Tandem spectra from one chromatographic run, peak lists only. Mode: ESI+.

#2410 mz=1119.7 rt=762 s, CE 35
       MZ abundance
===================
    577.5       100
   1091.8        65
    968.9        55
    523.3        50
    910.8        38
    667.4        36
   1092.5        30

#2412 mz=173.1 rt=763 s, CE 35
       MZ abundance
===================
    156.1       100
    132.1        49
    155.1        17
    145.2         5
    131.1         5
     59.2         3
    127.1         3

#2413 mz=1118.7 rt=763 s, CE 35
       MZ abundance
===================
    895.0       100

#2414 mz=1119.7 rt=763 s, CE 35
       MZ abundance
===================
    491.5       100
    586.4        73
    928.0        54

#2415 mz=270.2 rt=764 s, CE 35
       MZ abundance
===================
    252.9       100
    155.2         2

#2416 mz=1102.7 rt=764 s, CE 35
       MZ abundance
===================
    665.3       100
    666.3        74
    647.3        41
   1084.6        39
    648.3        27
    485.3        25
    486.3        21
   1044.5        19
   1083.8        17
    892.3        13
    607.3        11
   1043.5        11
    971.5        10
    891.4         9
    989.5         7
    893.2         7
    339.2         6
    608.2         6
    504.2         5
    357.1         4
    598.3         4
    746.4         4
    391.4         4
    372.2         3
    988.5         3
    970.5         3
    633.1         3
    875.6         3

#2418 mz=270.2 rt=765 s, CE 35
       MZ abundance
===================
    253.0       100
    252.4        10

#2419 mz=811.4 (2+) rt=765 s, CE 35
       MZ abundance
===================
    736.6       100
    679.9        33
    680.5        24
    788.1        17
   1164.5        16
    737.5        16
    722.7        12
    666.1        11
   1165.6        10
    793.2         8
   1065.4         7
    801.7         6
   1221.5         6
   1222.6         5
    789.0         5
    994.5         4
    793.9         4
    727.8         4
   1066.5         3
    666.9         3
    308.2         2
   1166.7         2
    723.6         2

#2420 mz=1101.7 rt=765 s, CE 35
       MZ abundance
===================
    665.2       100
    647.4        29
   1083.6        26
   1043.4        19
    485.3        15
    607.4        10
    486.2         9
    891.3         9
    970.3         8
    892.4         7
    339.3         5
    632.2         4
    504.2         3
    988.5         3
    391.2         3
    536.3         3
    514.3         3
    834.3         3
    745.2         3
    598.5         2

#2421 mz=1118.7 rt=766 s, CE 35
       MZ abundance
===================
    500.5       100
    668.3        76

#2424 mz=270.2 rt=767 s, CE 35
       MZ abundance
===================
    253.0       100
    252.3        10

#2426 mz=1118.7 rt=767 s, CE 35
       MZ abundance
===================
    877.5       100
    724.2        56
    996.9        29

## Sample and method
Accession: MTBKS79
